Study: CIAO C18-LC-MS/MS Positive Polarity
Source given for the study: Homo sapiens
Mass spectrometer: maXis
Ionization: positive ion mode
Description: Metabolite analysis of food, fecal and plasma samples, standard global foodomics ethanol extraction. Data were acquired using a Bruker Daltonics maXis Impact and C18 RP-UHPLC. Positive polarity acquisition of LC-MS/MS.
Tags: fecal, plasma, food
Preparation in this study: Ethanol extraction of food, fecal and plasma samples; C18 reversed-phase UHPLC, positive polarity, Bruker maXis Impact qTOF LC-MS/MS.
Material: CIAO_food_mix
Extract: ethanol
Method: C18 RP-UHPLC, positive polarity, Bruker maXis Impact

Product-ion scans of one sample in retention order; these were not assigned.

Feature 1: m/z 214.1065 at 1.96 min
peak_list <- data.frame(mass_to_charge = c(214.1028, 198.0951, 197.0762, 196.0749, 184.0742, 183.0690, 171.0567, 168.0798, 167.0744, 158.0607),
  abundance = c(493, 285, 157, 999, 480, 222, 212, 254, 167, 172))

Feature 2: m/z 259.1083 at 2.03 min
peak_list <- data.frame(mass_to_charge = c(213.1021, 199.0953, 198.0912, 197.1077, 196.0766, 184.0728, 183.0677, 180.0803, 172.0747, 158.0610),
  abundance = c(94, 116, 999, 107, 82, 60, 290, 73, 56, 134))

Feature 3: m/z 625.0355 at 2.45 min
peak_list <- data.frame(mass_to_charge = c(623.0319, 622.0289, 558.0170, 540.0065, 477.9896, 475.9944, 455.9879, 393.9710),
  abundance = c(195, 999, 40, 122, 48, 26, 24, 27))

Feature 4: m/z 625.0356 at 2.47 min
peak_list <- data.frame(mass_to_charge = c(623.0317, 622.0287, 558.0179, 540.0066, 477.9893, 475.9940, 393.9708),
  abundance = c(193, 999, 36, 113, 46, 25, 27))

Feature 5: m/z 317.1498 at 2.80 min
peak_list <- data.frame(mass_to_charge = c(273.1579, 255.1520, 199.0944, 198.0921, 196.0735, 186.0914, 183.0673, 172.0755, 170.0960, 158.0591),
  abundance = c(125, 48, 132, 999, 60, 50, 85, 72, 183, 84))

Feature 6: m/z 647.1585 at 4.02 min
peak_list <- data.frame(mass_to_charge = c(647.1561, 603.0963, 590.3726, 535.2599, 525.7484, 428.3135, 363.0380, 339.0469, 331.1009, 271.0618),
  abundance = c(999, 145, 100, 108, 89, 99, 105, 97, 295, 283))

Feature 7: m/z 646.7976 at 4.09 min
peak_list <- data.frame(mass_to_charge = c(646.7955, 617.2902, 616.7875, 592.3827, 565.7693, 536.2621, 535.7622, 527.2576, 526.7565, 457.2082),
  abundance = c(330, 282, 380, 256, 214, 597, 999, 282, 498, 416))

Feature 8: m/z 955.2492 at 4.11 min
peak_list <- data.frame(mass_to_charge = c(596.1710, 595.1648, 463.1243, 303.0803, 302.0739, 301.0712),
  abundance = c(59, 209, 46, 24, 197, 999))

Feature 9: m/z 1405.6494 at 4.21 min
peak_list <- data.frame(mass_to_charge = c(757.4388, 596.3877, 595.3857, 451.2696, 434.3345, 433.3307, 325.1141, 289.2170, 163.0604, 145.0499),
  abundance = c(330, 299, 682, 249, 187, 657, 602, 999, 534, 401))

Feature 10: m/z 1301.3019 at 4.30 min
peak_list <- data.frame(mass_to_charge = c(673.1334, 653.1637, 652.1576, 651.1542, 565.1594, 520.1147, 519.1143, 479.1865, 272.0638, 271.0606),
  abundance = c(51, 66, 255, 863, 40, 58, 95, 42, 228, 999))

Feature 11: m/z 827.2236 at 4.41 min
peak_list <- data.frame(mass_to_charge = c(379.0953, 378.0938, 377.0869, 271.0843, 187.0605, 145.0499, 127.0403, 109.0286, 103.0388, 85.0299),
  abundance = c(66, 181, 999, 48, 110, 121, 177, 64, 54, 49))

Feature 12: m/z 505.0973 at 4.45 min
peak_list <- data.frame(mass_to_charge = c(505.0977, 288.0589, 287.0548, 177.0539),
  abundance = c(77, 202, 999, 120))

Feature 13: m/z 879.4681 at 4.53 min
peak_list <- data.frame(mass_to_charge = c(769.3831, 613.3403, 359.1773, 358.1728, 346.1791, 341.1460, 261.1173, 243.1099, 226.1191, 213.1608),
  abundance = c(131, 70, 218, 999, 63, 142, 91, 73, 281, 67))

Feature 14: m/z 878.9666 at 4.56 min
peak_list <- data.frame(mass_to_charge = c(769.3810, 613.3376, 359.1712, 358.1724, 341.1465, 299.1333, 261.1209, 226.1184, 213.1609, 198.1239),
  abundance = c(128, 90, 167, 999, 100, 65, 97, 350, 56, 72))

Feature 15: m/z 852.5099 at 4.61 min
peak_list <- data.frame(mass_to_charge = c(852.5101),
  abundance = c(999))

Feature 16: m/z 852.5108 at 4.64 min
peak_list <- data.frame(mass_to_charge = c(852.5109, 301.0683),
  abundance = c(999, 6))

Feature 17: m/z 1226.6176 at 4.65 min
peak_list <- data.frame(mass_to_charge = c(1226.6163, 469.2111, 468.2090, 466.1890, 451.2011, 450.1940, 306.1538, 147.0657, 129.0546, 84.0812),
  abundance = c(999, 157, 908, 53, 40, 109, 74, 63, 40, 66))

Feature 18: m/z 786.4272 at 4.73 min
peak_list <- data.frame(mass_to_charge = c(786.4280, 469.2143, 468.2071, 466.1900, 450.2003, 306.1569, 144.1014, 121.1028, 84.0813, 81.0715),
  abundance = c(823, 179, 999, 122, 188, 127, 136, 67, 167, 69))

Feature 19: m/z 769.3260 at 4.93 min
peak_list <- data.frame(mass_to_charge = c(769.3212, 725.3322, 608.2748, 607.2720, 505.2688, 503.2635, 289.0538, 287.0374, 271.0597, 237.1090),
  abundance = c(999, 159, 214, 551, 223, 151, 799, 375, 166, 95))

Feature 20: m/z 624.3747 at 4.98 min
peak_list <- data.frame(mass_to_charge = c(622.0289, 558.0172, 540.0064, 477.9893, 475.9944, 455.9878, 393.9716),
  abundance = c(999, 38, 121, 43, 26, 24, 27))

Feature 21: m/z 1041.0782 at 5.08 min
peak_list <- data.frame(mass_to_charge = c(988.5516, 926.9940, 926.5014, 566.3272, 453.2462, 425.2507, 341.1651, 340.1615, 229.1555, 226.1191),
  abundance = c(261, 245, 424, 393, 610, 267, 235, 999, 373, 439))

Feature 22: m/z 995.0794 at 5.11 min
peak_list <- data.frame(mass_to_charge = c(828.4383, 827.4304, 583.3243, 258.1091, 246.1160, 245.1140, 231.1706, 169.1351, 136.0764, 86.0977),
  abundance = c(128, 281, 450, 115, 174, 999, 112, 197, 109, 141))

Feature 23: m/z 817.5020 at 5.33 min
peak_list <- data.frame(mass_to_charge = c(541.2957, 474.2798, 473.2790, 376.2310, 279.1736, 245.1301, 217.1325, 209.0775, 169.1345, 137.0572),
  abundance = c(125, 236, 999, 74, 70, 73, 72, 73, 83, 100))

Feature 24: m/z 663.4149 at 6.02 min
peak_list <- data.frame(mass_to_charge = c(369.1933, 357.2041, 353.1587, 352.1871, 351.1845, 349.1633, 335.2193, 237.1136, 211.0963, 121.1002),
  abundance = c(125, 70, 80, 225, 999, 112, 337, 79, 84, 102))

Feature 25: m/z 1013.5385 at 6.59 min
peak_list <- data.frame(mass_to_charge = c(684.3596, 683.3574, 372.1875, 371.1836, 355.1818, 354.1763, 353.1729, 351.1586),
  abundance = c(22, 75, 28, 124, 28, 243, 999, 20))

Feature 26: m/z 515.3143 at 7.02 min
peak_list <- data.frame(mass_to_charge = c(478.3260, 460.2515, 459.2495, 313.2746, 271.1173, 237.1090, 181.0851, 146.9825, 137.0574, 104.1073),
  abundance = c(63, 144, 999, 230, 47, 71, 76, 149, 48, 392))

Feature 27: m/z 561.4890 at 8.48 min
peak_list <- data.frame(mass_to_charge = c(561.4865, 263.2386, 245.2276, 161.1332, 147.1184, 133.1014, 109.1020, 97.1022, 95.0862, 83.0859),
  abundance = c(999, 917, 937, 496, 457, 466, 559, 510, 483, 424))

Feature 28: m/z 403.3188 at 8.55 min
peak_list <- data.frame(mass_to_charge = c(403.3192, 255.1189, 197.0798, 181.0840, 165.0535, 137.0569, 123.0834, 123.0421, 107.0861, 97.0646),
  abundance = c(999, 88, 120, 51, 74, 94, 67, 98, 60, 53))

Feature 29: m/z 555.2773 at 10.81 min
peak_list <- data.frame(mass_to_charge = c(555.2775, 311.1465, 295.1527, 295.1149, 237.1112, 209.0788, 181.0844, 179.0690, 123.0802, 123.0431),
  abundance = c(367, 453, 399, 419, 751, 544, 448, 400, 401, 999))

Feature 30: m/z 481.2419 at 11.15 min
peak_list <- data.frame(mass_to_charge = c(479.2819, 293.1364, 237.1102, 225.1264, 224.1191, 193.0849, 177.0905, 123.0803, 123.0416, 97.0648),
  abundance = c(999, 159, 361, 186, 358, 155, 148, 170, 341, 201))
